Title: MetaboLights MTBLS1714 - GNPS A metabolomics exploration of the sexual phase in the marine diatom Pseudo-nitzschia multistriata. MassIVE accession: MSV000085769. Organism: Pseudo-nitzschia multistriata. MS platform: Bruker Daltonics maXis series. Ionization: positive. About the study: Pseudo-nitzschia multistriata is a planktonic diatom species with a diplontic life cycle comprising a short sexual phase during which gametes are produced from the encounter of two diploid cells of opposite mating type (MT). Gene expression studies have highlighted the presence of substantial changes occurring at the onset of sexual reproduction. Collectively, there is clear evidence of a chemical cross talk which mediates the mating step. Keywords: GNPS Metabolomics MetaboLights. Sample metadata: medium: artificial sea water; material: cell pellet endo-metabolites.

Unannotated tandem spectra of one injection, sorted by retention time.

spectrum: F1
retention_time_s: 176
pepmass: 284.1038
peak_list:
  110.0348: 0.12
  135.0304: 0.30
  152.0570: 1.00
  153.0593: 0.06

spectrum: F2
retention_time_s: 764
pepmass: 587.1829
peak_list:
  84.9596: 0.07
  98.9753: 0.11
  124.9906: 0.14
  140.9859: 0.05
  162.9368: 0.07
  164.9857: 0.06
  182.9971: 0.06
  264.9694: 0.08
  282.9813: 0.06
  287.1311: 0.09
  587.1844: 1.00

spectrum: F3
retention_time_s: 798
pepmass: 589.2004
peak_list:
  84.9592: 0.08
  98.9755: 0.11
  124.9911: 0.14
  264.9697: 0.09
  282.9794: 0.06
  289.1469: 0.05
  363.1845: 0.06
  589.1992: 1.00

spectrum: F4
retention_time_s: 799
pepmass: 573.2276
peak_list:
  149.0207: 0.02
  230.9944: 0.07
  249.0048: 0.07
  341.0520: 0.11
  347.2200: 1.00
  348.2237: 0.19
  349.2232: 0.02
  573.2263: 0.04

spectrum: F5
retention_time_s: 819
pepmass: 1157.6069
peak_list:
  365.1057: 0.05
  507.2567: 0.05
  511.2875: 0.23
  512.2920: 0.07
  673.3400: 1.00
  674.3433: 0.31
  675.3474: 0.08

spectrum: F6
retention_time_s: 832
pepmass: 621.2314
peak_list:
  212.9158: 0.09
  225.9308: 0.07
  227.9257: 0.21
  228.9104: 0.17
  229.9221: 0.11
  243.9406: 0.07
  245.9375: 0.11
  246.9206: 0.09
  247.9325: 0.08
  248.9180: 0.07
  254.9259: 0.08
  267.9411: 0.07
  269.9361: 0.06
  274.9315: 0.06
  540.0071: 0.07
  621.2316: 1.00

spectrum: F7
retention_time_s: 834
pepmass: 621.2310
peak_list:
  212.9158: 0.06
  225.9314: 0.07
  227.9257: 0.15
  228.9106: 0.08
  229.9213: 0.07
  245.9369: 0.11
  246.9206: 0.07
  247.9326: 0.07
  289.9451: 0.05
  540.0053: 0.06
  621.2310: 1.00

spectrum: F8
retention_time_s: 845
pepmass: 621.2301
peak_list:
  164.9597: 0.18
  225.9301: 0.35
  227.9263: 0.49
  228.9108: 0.24
  229.9231: 0.27
  245.9380: 0.26
  246.9218: 0.22
  247.9327: 0.25
  267.9414: 0.19
  621.2303: 1.00

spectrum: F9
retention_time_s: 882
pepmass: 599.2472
peak_list:
  375.2510: 0.36
  376.2528: 0.04
  599.2465: 1.00

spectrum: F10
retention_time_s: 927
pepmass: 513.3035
peak_list:
  184.0734: 0.15
  513.3027: 1.00

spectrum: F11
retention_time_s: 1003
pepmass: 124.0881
peak_list:
  84.9596: 0.06
  122.0965: 0.26
  124.0871: 1.00

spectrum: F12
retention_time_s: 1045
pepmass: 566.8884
peak_list:
  86.0965: 0.10
  90.9763: 0.05
  125.0004: 0.12
  184.0734: 1.00
  185.0768: 0.06
  226.9517: 0.19

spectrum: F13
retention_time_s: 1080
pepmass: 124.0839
peak_list:
  83.0605: 0.04
  122.0965: 0.20
  124.0870: 1.00

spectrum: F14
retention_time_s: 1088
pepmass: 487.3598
peak_list:
  313.2745: 0.22
  487.3602: 1.00

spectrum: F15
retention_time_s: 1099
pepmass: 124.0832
peak_list:
  83.0601: 0.18
  122.0967: 1.00

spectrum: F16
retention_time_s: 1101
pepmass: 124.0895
peak_list:
  83.0604: 0.04
  122.0965: 0.26
  124.0871: 1.00

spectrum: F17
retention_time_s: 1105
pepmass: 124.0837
peak_list:
  82.0652: 0.04
  83.0608: 0.05
  122.0966: 0.20
  124.0872: 1.00

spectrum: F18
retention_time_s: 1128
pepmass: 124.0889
peak_list:
  122.0966: 0.28
  124.0871: 1.00

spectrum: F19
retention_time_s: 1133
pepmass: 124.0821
peak_list:
  83.0602: 0.16
  122.0968: 1.00

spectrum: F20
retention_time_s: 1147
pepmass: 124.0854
peak_list:
  83.0603: 0.04
  106.0649: 0.03
  122.0965: 0.24
  124.0871: 1.00

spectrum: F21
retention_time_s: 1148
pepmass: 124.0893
peak_list:
  79.0544: 0.03
  83.0602: 0.07
  122.0963: 0.26
  124.0875: 1.00

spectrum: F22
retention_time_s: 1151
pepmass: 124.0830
peak_list:
  83.0600: 0.13
  122.0963: 1.00

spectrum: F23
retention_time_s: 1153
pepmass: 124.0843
peak_list:
  83.0605: 0.06
  122.0967: 0.28
  124.0870: 1.00

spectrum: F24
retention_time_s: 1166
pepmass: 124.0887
peak_list:
  83.0604: 0.05
  122.0968: 0.28
  124.0870: 1.00

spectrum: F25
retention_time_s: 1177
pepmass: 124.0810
peak_list:
  83.0603: 0.14
  122.0964: 1.00

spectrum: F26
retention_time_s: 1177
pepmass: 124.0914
peak_list:
  83.0609: 0.14
  106.0652: 0.12
  122.0965: 1.00

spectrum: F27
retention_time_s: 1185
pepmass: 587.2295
peak_list:
  424.1673: 0.05
  425.1766: 0.13
  426.1801: 0.06
  439.1926: 0.16
  440.1990: 0.12
  441.2071: 0.06
  455.2232: 0.12
  468.1937: 0.05
  483.2156: 0.05
  543.2396: 0.05
  587.2296: 1.00

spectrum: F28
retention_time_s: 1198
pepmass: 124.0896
peak_list:
  83.0602: 0.05
  122.0966: 0.33
  124.0871: 1.00

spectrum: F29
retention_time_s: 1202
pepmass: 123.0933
peak_list:
  79.0537: 0.06
  83.0606: 0.09
  106.0653: 0.12
  123.0917: 1.00

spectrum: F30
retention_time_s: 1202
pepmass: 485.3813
peak_list:
  485.3818: 1.00
